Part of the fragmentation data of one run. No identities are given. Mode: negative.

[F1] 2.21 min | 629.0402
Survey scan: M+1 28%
77.8722 1
160.8416 1
162.8376 1
307.1259 1
312.3810 1
334.7402 1
501.0166 1
521.0208 1
580.5939 1
609.0266 3
629.0396 100

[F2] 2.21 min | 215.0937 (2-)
122.8936 4
125.8724 100
126.8804 7
127.8700 3
128.9951 3
153.1284 5
157.8625 27
159.0425 3
166.9922 7
170.8711 4
171.1030 3
182.8598 7
194.9875 11
195.0072 3
197.1186 3
215.0932 4
219.1520 6

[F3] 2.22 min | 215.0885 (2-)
60.7022 3
116.9946 3
122.8936 3
125.8724 100
126.8801 7
128.9950 4
153.1281 3
157.8625 27
159.0420 3
164.9954 2
166.9925 8
170.8706 3
171.1015 3
182.8583 4
194.9874 13
195.0060 3
197.1185 2
215.0924 4

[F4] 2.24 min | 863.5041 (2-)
219.1374 77
219.1632 47
367.0169 37
435.0188 100
580.0461 34
629.0300 30

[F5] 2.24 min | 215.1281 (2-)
60.8128 3
116.9945 2
122.8927 3
125.8724 100
126.8809 6
128.9948 4
153.1281 3
157.8625 28
159.0422 4
166.9924 6
170.8707 4
171.1025 2
182.8583 7
194.9873 13
195.0060 3
197.1187 3
215.1286 6

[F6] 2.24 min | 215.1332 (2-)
122.8935 2
125.0965 2
125.8724 100
126.8804 8
127.8696 3
128.9949 3
153.1286 3
157.8625 28
159.0425 3
166.9924 7
170.8705 5
182.8599 5
194.9873 11
195.0067 2
197.1179 2
219.1359 5

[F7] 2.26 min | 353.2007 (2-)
60.6643 2
72.0209 2
96.9592 25
102.9480 2
122.9748 1
146.9380 2
174.8785 2
181.0105 1
194.9891 2
206.3962 1
216.7295 5
216.7559 3
266.9874 2
281.2485 1
297.2452 2
309.2809 2
311.2601 2
312.9916 1
325.2782 1
332.9961 4
335.2609 6
353.2046 100

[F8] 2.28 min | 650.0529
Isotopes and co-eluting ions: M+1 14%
213.0131 15
215.2247 49
435.0217 11
436.0261 7
581.0521 4
650.0507 100

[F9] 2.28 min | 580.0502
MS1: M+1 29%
53.0505 1
60.9154 2
150.8221 1
184.9219 1
367.0358 8
370.0060 1
471.0219 1
491.0466 1
511.0587 1
517.6065 1
559.0357 2
560.0485 2
580.0502 100

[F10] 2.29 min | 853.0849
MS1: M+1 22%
85.0613 23
184.2327 27
252.7832 23
631.8021 24
716.0718 24
853.0859 100

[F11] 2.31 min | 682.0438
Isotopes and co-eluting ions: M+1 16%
60.9108 8
60.9139 4
118.8785 3
142.8568 3
143.0106 20
169.0158 3
213.0144 33
220.9996 3
229.0085 5
239.0119 4
453.0334 100
558.8113 4
650.0543 10
682.0416 40

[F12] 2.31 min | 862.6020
77.9020 26
121.8341 23
176.0037 23
213.0146 83
218.1465 51
218.1727 100
313.1801 23
420.2174 28
542.7137 28
592.8431 24

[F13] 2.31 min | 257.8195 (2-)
219.8455 48
221.8425 100
257.8186 2

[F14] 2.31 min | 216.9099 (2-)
51.6495 3
60.5598 5
61.9872 4
68.9947 8
80.9156 6
87.0083 4
96.9598 4
125.8728 12
126.8730 8
127.8695 100
128.8778 7
133.0455 8
145.0266 36
157.8627 4
159.8599 32
172.8677 7
172.9925 68
173.0583 4
176.9963 7
181.8971 7
197.0037 11
219.0779 13

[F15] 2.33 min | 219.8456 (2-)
129.8664 2
160.8415 3
161.8564 1
184.8755 1
201.8341 1
201.8799 1
202.8871 2
217.2846 1
219.8454 100
237.8558 1

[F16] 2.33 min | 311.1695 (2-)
51.0344 1
57.0336 1
57.6445 1
60.7671 1
63.0862 1
98.9551 1
112.3269 1
126.8810 1
130.5455 1
156.1408 1
160.8408 1
183.0117 9
184.0200 3
215.7129 7
230.9858 1
231.0098 1
250.9952 1
267.2681 1
271.0012 1
290.9830 4
293.2125 1
311.1693 100

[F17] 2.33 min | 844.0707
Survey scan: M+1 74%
173.2093 71
310.8614 99
325.1838 100
353.1072 85
596.4134 93

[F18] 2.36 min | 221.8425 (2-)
60.7287 1
154.9920 1
162.8385 5
176.8364 1
177.0345 1
184.8770 1
186.8725 1
202.8871 1
203.8318 1
203.8764 1
204.8835 1
215.9974 1
216.0238 2
219.8446 1
221.8425 100

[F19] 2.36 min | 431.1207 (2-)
57.0083 5
60.9166 3
60.9196 3
131.8537 2
143.0497 4
160.8417 4
162.8391 4
171.0558 6
173.0579 38
199.0375 61
211.0689 3
215.9779 4
216.0105 15
216.0414 3
231.0100 5
231.0751 100
301.6573 3
364.3221 3
370.9995 3
390.9954 10
411.0057 10
431.1154 19

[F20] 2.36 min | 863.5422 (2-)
218.2021 100
347.0100 20
435.0176 69
554.3502 19
580.0503 24
650.0455 37
1447.1993 21

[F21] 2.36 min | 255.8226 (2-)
217.8502 2
219.8455 100
255.8223 2

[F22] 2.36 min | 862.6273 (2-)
60.9102 89
62.8413 44
77.5199 37
83.3831 34
88.5416 36
108.4147 37
118.1303 38
118.7537 45
213.0147 100
308.9000 44
351.1801 42
403.8950 41
509.8021 44
555.4501 39
701.8374 79
794.5429 45
881.0724 39
881.3350 38

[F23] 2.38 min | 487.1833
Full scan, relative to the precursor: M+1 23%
73.0397 62
85.0398 5
162.8388 3
173.0589 6
215.8140 27
227.0692 3
259.1067 100
301.1189 2
325.1839 4
426.9889 3
455.1858 2
487.1855 73

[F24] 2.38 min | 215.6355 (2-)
125.8724 100
126.8803 7
157.8626 26
166.9926 3
170.8704 3
194.9873 5
219.1360 3

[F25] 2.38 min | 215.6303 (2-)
122.8936 2
125.8725 100
126.8801 9
127.8693 2
157.8626 28
166.9927 3
170.8706 4
194.9879 4

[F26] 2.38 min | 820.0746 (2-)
60.9102 39
86.2517 14
162.9170 18
225.2956 17
298.1298 16
301.6565 43
598.6220 18
701.6538 24
820.0782 100

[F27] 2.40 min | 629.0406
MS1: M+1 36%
126.1019 1
301.7034 3
609.0307 2
629.0397 100

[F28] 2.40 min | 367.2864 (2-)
54.5570 2
60.5595 5
61.4825 3
70.8278 2
96.9592 10
97.7892 2
160.2096 2
191.5417 2
219.0794 2
219.1466 12
230.5305 2
232.6530 2
305.2881 5
307.0058 4
323.2959 29
325.1874 9
325.2792 3
327.0059 14
347.0122 19
349.2759 23
367.2888 100

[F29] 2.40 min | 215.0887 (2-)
122.8934 4
125.8724 100
126.8800 7
127.8692 2
128.9949 2
153.1283 3
157.8625 26
159.0430 3
166.9930 6
170.8692 3
182.8587 6
194.9875 12
195.0059 2
215.0921 3
219.1583 3

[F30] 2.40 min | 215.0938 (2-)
78.9180 2
122.8935 4
125.8724 100
126.8803 8
127.8702 3
128.9949 2
153.1280 3
157.8627 27
159.0426 2
166.9918 7
170.8705 4
182.8598 7
194.9879 10
195.0064 3
197.1185 4
215.0921 3
219.1326 3
219.1580 3

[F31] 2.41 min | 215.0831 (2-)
122.8933 3
125.8724 100
126.8805 9
128.9952 2
153.1284 3
157.8626 24
159.0423 3
166.9923 7
170.8705 3
182.8596 5
186.8981 2
194.9879 11
195.0063 2
197.1178 3
219.1338 6

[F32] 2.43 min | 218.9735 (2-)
60.7339 18
127.8692 23
128.8698 18
129.8665 45
132.9898 22
160.8416 75
161.8567 12
170.9872 26
174.9897 100
175.0187 15
175.0360 15
178.9926 41
184.8761 27
190.9913 29
198.9817 36
199.0002 43
201.8353 52
201.8789 22
202.8861 19
215.9933 92

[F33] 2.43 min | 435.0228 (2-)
60.8762 1
61.9387 1
71.5055 1
147.1395 1
152.9953 1
189.8057 1
215.1920 7
307.0015 1
327.0081 2
347.0113 2
367.0197 1
395.0020 1
415.0233 3
435.0233 100

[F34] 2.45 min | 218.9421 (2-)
60.5696 17
127.8695 27
128.8695 12
129.8664 45
132.9903 17
143.8975 11
160.8421 54
166.8659 11
170.9867 33
174.9896 100
175.0369 23
178.9921 34
184.8757 18
190.9912 26
198.9810 45
198.9996 40
201.8342 56
201.8794 19
202.8864 21

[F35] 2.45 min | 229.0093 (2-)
60.5716 2
80.9158 40
92.9948 1
125.8725 6
126.8803 1
142.9920 2
157.8623 1
161.0021 2
167.1436 1
180.9921 1
181.0090 1
181.8971 7
182.9543 2
185.0579 2
186.8741 1
188.9973 3
202.8866 2
204.8838 2
209.0030 4
211.1335 2
218.7368 5
229.0099 100

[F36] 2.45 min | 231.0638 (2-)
99.9248 9
100.9324 6
115.9198 8
116.9276 6
127.8693 12
129.9355 5
140.9601 12
142.9431 5
143.9511 6
147.0603 6
156.9551 14
159.0421 36
167.0675 24
175.9414 12
181.8970 7
184.9500 57
186.9335 5
187.0741 9
187.9420 10
190.9921 11
210.9990 11
231.0636 100

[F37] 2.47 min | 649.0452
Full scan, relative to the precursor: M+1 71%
73.0282 1
213.0146 3
215.2637 7
347.0119 3
367.0165 2
419.5165 1
434.0264 1
435.0229 21
521.0150 1
580.0481 2
629.0405 4
649.0464 100

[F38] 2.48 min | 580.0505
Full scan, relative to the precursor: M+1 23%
57.0750 1
125.8726 1
200.0403 1
367.0354 9
380.0677 1
491.0413 2
559.0385 2
560.0415 2
580.0500 100

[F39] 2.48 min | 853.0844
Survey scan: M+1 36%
60.9102 50
295.0905 23
429.6982 25
443.3783 23
701.8798 45
853.0837 100

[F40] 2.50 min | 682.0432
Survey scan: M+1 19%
60.9097 4
60.9140 5
60.9175 4
60.9204 4
71.9759 3
119.1293 4
143.0105 22
183.9631 4
213.0136 43
229.0084 7
239.0112 9
453.0332 100
648.8969 4
650.0532 9
682.0435 48

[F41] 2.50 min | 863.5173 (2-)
213.0138 24
218.1617 100
301.6658 28
435.0205 82
475.0314 22
580.0520 31
629.0394 24
650.0469 28
1360.6543 24

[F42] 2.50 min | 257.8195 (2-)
217.0711 2
219.8454 47
221.8424 100
257.8199 3

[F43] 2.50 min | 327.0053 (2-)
60.6434 3
74.0973 2
86.9580 2
93.9139 2
95.3419 2
109.9815 2
117.1196 2
119.5867 2
183.0116 8
184.0169 10
185.0071 5
185.0229 4
186.0154 3
217.0385 4
217.0640 9
265.2534 3
286.9892 9
307.0011 24
309.2448 17
327.0057 100

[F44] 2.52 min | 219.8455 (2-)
129.8665 2
160.8416 3
161.8568 1
184.8765 2
201.8346 1
201.8789 1
202.8870 2
219.8455 100

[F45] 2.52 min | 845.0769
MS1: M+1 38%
154.8550 33
325.1850 63
344.9450 37
674.4514 39
730.3599 35
845.0753 100

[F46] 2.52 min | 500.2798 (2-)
59.0125 10
60.9199 14
60.9235 13
78.9580 7
160.8423 15
214.0495 6
303.2329 100
339.1924 8
461.0058 8
479.9988 14
481.0084 11
526.8839 8

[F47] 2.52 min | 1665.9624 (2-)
152.7038 17
157.3794 17
169.3756 21
170.8732 18
219.0430 100
301.4454 18
356.8735 20
1684.4692 21

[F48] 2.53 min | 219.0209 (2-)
60.5621 24
127.8695 30
129.8665 88
132.9898 20
160.8409 99
170.9868 45
174.9902 100
175.0372 27
178.9919 43
184.8757 38
190.9907 31
198.9821 47
198.9995 44
201.8344 77
201.8789 31
202.8875 30
219.0237 80

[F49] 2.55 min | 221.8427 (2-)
154.9916 1
162.8387 4
176.8362 1
186.8733 1
202.8870 1
203.8319 1
203.8764 1
204.8834 1
216.0215 2
219.8453 1
221.8425 100
239.8533 1

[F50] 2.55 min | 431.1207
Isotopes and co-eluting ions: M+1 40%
57.0085 3
60.9125 4
60.9156 4
143.0495 7
160.8415 4
162.8383 4
171.0556 6
173.0581 43
175.0433 3
199.0374 67
215.9425 3
215.9705 4
216.0042 16
216.0360 4
231.0089 4
231.0751 100
301.7032 6
350.9858 3
390.9896 8
392.0176 3
411.0027 9
431.1158 18

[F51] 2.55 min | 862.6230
60.9110 62
60.9142 58
96.8899 33
200.2056 35
213.0151 100
269.0472 39
304.1553 40
308.3850 48
691.5837 40
701.6710 79
717.2640 42

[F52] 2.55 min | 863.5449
78.9126 28
122.1583 27
126.8585 31
213.0149 100
224.9431 26
267.1879 28
435.0187 33
753.0409 30

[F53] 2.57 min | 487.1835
73.0397 67
85.0397 7
162.8381 3
173.0581 10
215.8216 27
259.1068 100
301.1146 3
483.2500 3
487.1836 58

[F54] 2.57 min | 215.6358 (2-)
122.8936 3
125.8724 100
126.8802 6
157.8625 28
166.9923 2
170.8705 4
194.9872 4
219.1462 2

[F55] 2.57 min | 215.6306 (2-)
122.8938 2
125.8724 100
126.8802 7
127.8693 2
157.8625 26
166.9922 2
170.8706 3
194.9875 3
218.1885 3

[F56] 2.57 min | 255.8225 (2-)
219.8454 100
255.8215 2

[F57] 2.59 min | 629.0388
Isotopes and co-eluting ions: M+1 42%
60.9150 4
162.8390 9
259.0429 1
321.2127 1
344.7764 2
609.0302 3
629.0396 100

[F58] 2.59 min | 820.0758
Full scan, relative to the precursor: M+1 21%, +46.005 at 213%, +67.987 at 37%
59.0520 12
108.9003 12
109.1246 12
116.8971 12
696.3312 12
766.4437 12
820.0773 100

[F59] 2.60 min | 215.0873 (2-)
122.8933 4
125.8724 100
126.8803 8
127.8695 2
128.9951 3
153.1276 3
157.8626 29
159.0417 3
166.9919 5
170.8700 4
182.8587 6
194.9873 11
197.1190 2
219.1466 6

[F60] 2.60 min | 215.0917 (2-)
60.5584 2
122.8936 4
125.8724 100
126.8801 7
128.9948 3
153.1275 3
157.8625 28
159.0419 2
166.9923 5
170.8698 3
182.8591 5
186.8972 3
194.9880 10
195.0065 2
197.1188 2
215.0917 3
219.1249 2

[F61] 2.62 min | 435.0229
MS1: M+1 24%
219.0291 1
219.0537 2
233.0081 1
306.9977 1
327.0056 2
347.0123 2
367.0175 1
374.9920 1
415.0175 2
427.6620 1
435.0232 100

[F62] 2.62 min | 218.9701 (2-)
60.9221 15
127.8695 33
128.8696 21
129.8663 45
132.9899 21
154.9927 16
160.8418 94
170.9866 31
174.9894 100
175.0372 29
178.9924 34
184.8762 25
190.9923 21
198.9814 42
198.9999 50
201.8351 68
201.8798 23
202.8869 30

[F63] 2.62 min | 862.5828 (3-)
217.6351 100

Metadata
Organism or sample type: Danio rerio
Acquired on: Thermo Q Exactive HF-X Orbitrap
Sample: method: reversed phase C18, positive/negative switching, lipidomics; genotype: tango2 mutant; time: 4 weeks; material: muscle; chromatography: Reversed phase; ACQUITY UPLC BEH C18 (100 x 2.1mm,1.7um)
Project: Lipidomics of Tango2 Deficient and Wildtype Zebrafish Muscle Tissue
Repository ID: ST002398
